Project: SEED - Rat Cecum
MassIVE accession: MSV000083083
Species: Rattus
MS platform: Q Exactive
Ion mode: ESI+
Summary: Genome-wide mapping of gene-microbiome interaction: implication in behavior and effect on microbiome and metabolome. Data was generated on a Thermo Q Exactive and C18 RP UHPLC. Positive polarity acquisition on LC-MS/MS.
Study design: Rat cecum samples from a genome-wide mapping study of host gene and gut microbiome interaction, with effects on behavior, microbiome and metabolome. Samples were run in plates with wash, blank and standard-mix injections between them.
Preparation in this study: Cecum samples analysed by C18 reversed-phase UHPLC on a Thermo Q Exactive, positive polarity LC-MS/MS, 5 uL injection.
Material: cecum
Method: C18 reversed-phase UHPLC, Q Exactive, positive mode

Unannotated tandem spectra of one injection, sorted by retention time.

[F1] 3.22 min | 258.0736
(88.9339 5); (114.9556 6); (116.1313 5); (135.0339 6); (140.0682 26); (159.0102 6); (163.0389 94); (164.0426 9); (215.7766 8); (229.0859 100); (230.0896 35); (243.1430 5); (258.0732 68)

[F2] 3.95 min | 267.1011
(84.9598 27); (86.0603 3); (97.0284 3); (114.0549 3); (129.0659 4); (157.0606 100); (227.1391 43); (267.1018 12)

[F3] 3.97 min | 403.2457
(59.9800 5); (64.9778 10); (80.9480 8); (158.2082 6); (169.8576 5); (234.9576 6); (332.9467 14); (350.9595 7); (385.2395 7); (403.2449 100)

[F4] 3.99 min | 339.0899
(87.9769 10); (90.9766 100); (271.1025 51); (272.1064 4); (293.0838 8); (311.0949 10)

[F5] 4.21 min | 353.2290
(56.9655 2); (105.0035 5); (157.1011 4); (214.1126 9); (232.1217 60); (233.1256 3); (250.1327 30); (303.9426 3); (313.6712 3); (353.2282 100)

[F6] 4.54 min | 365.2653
(67.0658 6); (80.9480 9); (91.9085 7); (138.0551 17); (365.2667 100)

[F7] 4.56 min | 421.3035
(219.0513 2); (280.3123 2); (315.1668 17); (316.1704 2); (402.9690 3); (403.2952 3); (406.3560 2); (421.3028 100)

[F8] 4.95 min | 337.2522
(181.0056 4); (183.1169 7); (209.1324 100); (210.1368 5); (211.1479 5); (227.1427 44); (319.2419 59); (337.2545 67)

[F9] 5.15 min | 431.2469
(56.0492 19); (66.9262 26); (102.9766 27); (413.2334 100)

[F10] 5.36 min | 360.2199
(64.0522 14); (81.0698 23); (92.8648 16); (95.0859 14); (133.9863 14); (203.1704 18); (231.7597 15); (305.9722 19); (360.2208 100)

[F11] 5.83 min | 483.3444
(69.0197 4); (86.0966 5); (104.9918 3); (153.8038 3); (184.0731 70); (185.0769 6); (197.8106 3); (305.1884 4); (430.8926 4); (469.1258 4); (483.3452 100)

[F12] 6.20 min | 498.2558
(124.9375 11); (157.8738 4); (167.9796 45); (184.0740 5); (216.9845 4); (229.9357 5); (437.2036 100); (438.2059 6); (498.2588 30)

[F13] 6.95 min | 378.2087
(53.9046 3); (57.0290 3); (66.9151 4); (97.8701 5); (100.0028 4); (214.2268 4); (302.8326 4); (321.3789 5); (333.1507 5); (335.1665 44); (337.1825 100); (338.1879 6); (353.1795 6); (355.1932 54); (356.1994 9)

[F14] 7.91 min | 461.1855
(64.9054 5); (80.9481 13); (90.9765 37); (182.1983 6); (325.2110 100); (431.7418 7)

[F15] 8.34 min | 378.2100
(109.8936 4); (184.8888 6); (335.1666 38); (336.1771 6); (337.1823 100); (338.1866 9); (355.1934 74); (356.2006 7)

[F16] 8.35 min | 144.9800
(62.9294 21); (103.9555 19); (121.9660 100); (144.9819 3)

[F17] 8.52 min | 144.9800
(62.9294 21); (103.9555 18); (121.9660 100); (144.9820 3)

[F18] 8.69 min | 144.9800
(62.9294 19); (103.9554 18); (121.9660 100); (144.9819 3)

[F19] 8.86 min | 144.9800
(62.9294 20); (103.9555 18); (121.9660 100); (144.9819 3)

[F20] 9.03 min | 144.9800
(62.9294 19); (103.9555 16); (121.9660 100); (144.9820 3)

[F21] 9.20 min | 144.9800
(62.9294 17); (103.9555 14); (121.9660 100); (144.9820 3)

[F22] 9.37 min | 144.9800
(62.9294 19); (103.9555 13); (121.9660 100); (144.9819 4)

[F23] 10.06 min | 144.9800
(62.9294 19); (103.9555 12); (121.9660 100); (144.9819 4)

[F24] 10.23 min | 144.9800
(62.9294 19); (103.9555 11); (121.9660 100); (144.9820 4)

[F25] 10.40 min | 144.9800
(62.9294 20); (103.9555 13); (121.9660 100); (144.9820 4)

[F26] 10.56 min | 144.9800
(62.9294 18); (103.9555 13); (121.9661 100); (144.9821 4)

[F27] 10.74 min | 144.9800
(62.9294 18); (103.9555 14); (121.9660 100); (144.9820 4)

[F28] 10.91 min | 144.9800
(62.9294 19); (103.9555 14); (121.9660 100); (144.9820 4)

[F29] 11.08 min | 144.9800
(62.9294 20); (103.9554 13); (121.9660 100); (144.9819 4)

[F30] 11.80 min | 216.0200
(80.9480 42); (90.9767 11); (148.9772 3); (174.9929 4); (193.0032 100); (216.0194 9)
